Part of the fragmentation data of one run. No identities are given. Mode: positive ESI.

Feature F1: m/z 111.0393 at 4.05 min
Vs (above 70% of base peak): 87.001 88.023 96.010 | S (30-70%): 79.015 99.011

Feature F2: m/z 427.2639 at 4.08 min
Vs (above 70% of base peak): 427.267 | S (30-70%): 117.052 125.098 177.060 191.140 425.256 | M (10-30%): 99.080 103.071 135.115 140.068 143.108 149.063 152.042 177.126 185.082 189.087 203.070 207.147 214.182 221.082 237.148 269.146 274.137 282.204 300.832 371.235 385.124 396.751

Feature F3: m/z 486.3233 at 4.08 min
Vs (above 70% of base peak): 486.324 | S (30-70%): 103.075 | M (10-30%): 104.075 112.086 123.048 133.087 147.109 169.082 172.109 175.092 177.112 199.146 201.129 204.103 211.135 264.122 265.158 269.193 271.096 277.137 287.171 353.219 385.237 407.036 417.259 444.318 449.230 484.288

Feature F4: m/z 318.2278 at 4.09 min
Vs (above 70% of base peak): 283.189 | S (30-70%): 95.089 96.941 97.061 125.094 152.893 153.088 158.134 161.098 171.031 177.060 183.097 189.112 209.109 222.162 249.181 265.177 267.181 267.204 271.153 272.924 284.195 285.180 299.183 299.269 307.053 | M (10-30%): 137.131 212.202

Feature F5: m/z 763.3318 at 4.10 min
Vs (above 70% of base peak): 763.334 | M (10-30%): 133.085 154.164 161.062 165.053 173.075 187.089 207.064 207.122 243.171 283.150 307.147 308.099 330.116 336.107 337.237 371.116 401.114 405.237 415.146 418.144 451.227 453.928 549.207 551.249 646.516 669.586 733.723

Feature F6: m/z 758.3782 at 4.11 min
Vs (above 70% of base peak): 149.061 173.082 433.209 758.382 | S (30-70%): 93.068 186.122 201.089 217.109 218.107 264.077 309.133 340.124 341.210 353.196 370.117 373.190 401.176 410.972 419.304 471.166 471.269 480.275 489.142 514.155 521.733 617.275 709.024 711.159

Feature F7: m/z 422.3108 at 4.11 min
Vs (above 70% of base peak): 229.142 | S (30-70%): 103.078 121.039 121.100 126.059 141.091 143.112 151.112 171.138 178.133 179.142 184.115 191.063 195.146 209.149 220.113 229.078 230.147 235.031 247.162 247.202 251.193 275.198 277.051 310.207 369.291 379.263 400.119

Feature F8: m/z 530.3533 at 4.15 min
Vs (above 70% of base peak): 530.351 | S (30-70%): 103.074 291.150 | M (10-30%): 125.097 129.056 133.088 155.096 157.088 159.085 219.165 221.135 225.114 229.123 245.183 249.083 278.185 281.149 298.162 327.190 362.909 365.196 397.214 415.178 415.287 451.327 496.335 499.311 507.267

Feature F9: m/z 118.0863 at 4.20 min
Vs (above 70% of base peak): 118.084 | M (10-30%): 116.155 | W (below 10%): 113.480

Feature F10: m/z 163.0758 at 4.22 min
Vs (above 70% of base peak): 163.079 | S (30-70%): 105.035 | M (10-30%): 131.047 134.969 137.056 139.990 | W (below 10%): 106.886 107.047

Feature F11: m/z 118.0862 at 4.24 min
Vs (above 70% of base peak): 118.086 | M (10-30%): 116.971 117.097 117.968 118.001

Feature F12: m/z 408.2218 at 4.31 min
Vs (above 70% of base peak): 157.085 173.081 201.114 | S (30-70%): 155.072 263.151 | M (10-30%): 89.058 107.088 110.069 111.046 158.091 169.126 176.099 217.104 218.104 221.132 250.079 264.138 286.121 329.196 329.254 348.991 351.206 355.221 374.694 391.200 391.254 393.240 397.678

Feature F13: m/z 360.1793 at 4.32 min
Vs (above 70% of base peak): 163.077 | S (30-70%): 100.072 105.033 127.099 167.141 175.079 175.985 215.149 222.960 223.100 231.134 241.117 279.197 281.113 281.169 282.174 286.175 292.209 307.182 325.203 326.242 | M (10-30%): 122.106 139.041 164.081 225.153 253.091 341.240 342.283

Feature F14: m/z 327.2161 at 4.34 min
Vs (above 70% of base peak): 223.126 291.199 293.176 311.189 | S (30-70%): 109.113 113.092 117.072 121.067 145.064 162.063 167.105 177.132 190.034 193.119 211.088 225.114 248.175 249.090 249.115 267.272 268.157 285.278 291.160 293.015 293.233 298.701 312.216 324.277

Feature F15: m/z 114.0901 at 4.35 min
Vs (above 70% of base peak): 114.092 | M (10-30%): 80.042

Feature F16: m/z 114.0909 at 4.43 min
Vs (above 70% of base peak): 114.091 | M (10-30%): 85.066

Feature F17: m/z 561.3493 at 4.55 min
Vs (above 70% of base peak): 89.059 102.067 133.085 155.097 168.107 | S (30-70%): 118.102 124.080 131.069 146.103 174.086 175.099 177.114 190.114 221.141 250.187 298.183 307.203 315.199 328.701 413.297 509.298 559.317 | M (10-30%): 166.086 243.149 258.153 295.935 327.791 360.164

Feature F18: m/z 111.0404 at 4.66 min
Vs (above 70% of base peak): 77.997 96.008 97.027 111.041 | S (30-70%): 88.027 | M (10-30%): 79.017

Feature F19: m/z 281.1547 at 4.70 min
Vs (above 70% of base peak): 211.073 | S (30-70%): 106.074 109.101 123.046 163.160 183.081 212.080 217.197 263.165 274.150 | M (10-30%): 107.086 117.072 127.041 147.077 163.069 173.101 187.151 192.092 193.097 199.070 199.135 215.096 217.156 219.085 229.165 231.022 246.196 247.162

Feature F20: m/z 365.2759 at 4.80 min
Vs (above 70% of base peak): 365.271 | S (30-70%): 99.114 112.968 119.087 121.100 141.091 151.107 156.080 175.140 181.048 195.130 205.161 242.922 243.177 255.201 262.220 267.083 289.172 314.235 317.727 318.168 318.230 324.015 346.145 346.996 349.151 349.200 351.215

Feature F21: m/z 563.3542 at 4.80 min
Vs (above 70% of base peak): 221.139 | S (30-70%): 79.058 80.054 87.046 102.068 131.072 141.060 155.096 164.104 174.092 199.124 205.118 211.120 243.155 250.733 265.165 293.114 309.209 337.095 361.191 388.831 389.161 448.260 505.979 507.352 527.437 561.342 563.351

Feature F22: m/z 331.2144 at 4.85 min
Vs (above 70% of base peak): 97.102 149.060 150.065 153.092 189.113 | S (30-70%): 105.030 107.088 111.078 125.097 135.122 143.114 157.126 161.070 163.107 165.129 191.118 191.140 209.120 225.081 237.053 275.162 277.176 278.219 309.727 312.216 313.195 313.241 329.203

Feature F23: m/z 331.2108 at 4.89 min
Vs (above 70% of base peak): 149.059 189.110 | S (30-70%): 99.080 171.104 277.215 313.207 | M (10-30%): 103.037 125.106 129.056 148.087 150.065 150.114 151.060 157.120 172.127 191.179 238.144 243.056 251.204 275.049 275.194 281.206 295.180 296.250 297.215 314.204 316.120 329.127

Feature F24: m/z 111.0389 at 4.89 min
Vs (above 70% of base peak): 87.003 88.023 96.008 98.030 98.924 100.031 | S (30-70%): 90.959 99.013

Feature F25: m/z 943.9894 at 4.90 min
Vs (above 70% of base peak): 943.982 | S (30-70%): 149.049 201.116 209.138 286.151 292.032 316.205 335.160 343.111 393.183 409.261 416.122 465.294 506.444 536.009 547.355 553.150 582.221 627.286 629.225 668.901 704.299 810.536 828.319 881.143 920.243 922.276 925.606

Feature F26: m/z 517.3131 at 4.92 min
Vs (above 70% of base peak): 80.055 177.114 | S (30-70%): 87.041 102.071 122.073 124.078 125.059 132.109 133.084 135.002 177.031 204.125 219.121 233.148 236.157 250.161 293.175 335.183 393.269 406.250 415.255 419.238 443.267 463.251 464.235 481.317 501.272 515.255

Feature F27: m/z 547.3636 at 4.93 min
Vs (above 70% of base peak): 547.363 | S (30-70%): 87.049 102.069 110.079 122.907 133.086 146.105 151.111 154.093 155.101 168.107 193.149 199.121 215.169 217.133 220.128 230.156 239.142 243.155 267.090 295.214 337.201 349.890 513.262 526.228 532.366 536.249 545.344

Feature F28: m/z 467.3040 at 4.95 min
Vs (above 70% of base peak): 465.284 | S (30-70%): 85.066 87.047 99.039 101.059 114.092 124.096 125.058 170.102 175.140 181.050 193.124 210.122 221.120 222.082 227.045 251.206 263.221 277.145 283.170 294.975 323.175 325.169 352.214 419.796 450.170 465.238 465.363

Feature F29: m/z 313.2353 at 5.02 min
Vs (above 70% of base peak): 256.129 279.197 | S (30-70%): 105.065 107.082 114.101 119.087 121.059 125.063 125.094 143.105 165.129 190.119 194.126 209.097 209.116 231.143 237.090 250.258 260.237 261.184 275.188 281.163 281.810 282.174 295.228 297.181 297.209 311.184

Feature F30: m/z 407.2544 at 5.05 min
Vs (above 70% of base peak): 143.107 | S (30-70%): 101.059 121.052 140.148 147.077 161.133 183.102 214.109 214.161 228.176 233.191 239.056 249.065 253.141 289.213 317.167 328.309 345.232 349.281 368.158 373.217 375.240 384.161 387.265 389.244 392.233 405.222 405.254

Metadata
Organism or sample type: Homo sapiens
Instrument: maXis
Treatment: personal products resumed
Time: week 9
Clinical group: healthy
Material: skin swab, Face
Method: C18 positive ESI, maXis Q-TOF
Dataset: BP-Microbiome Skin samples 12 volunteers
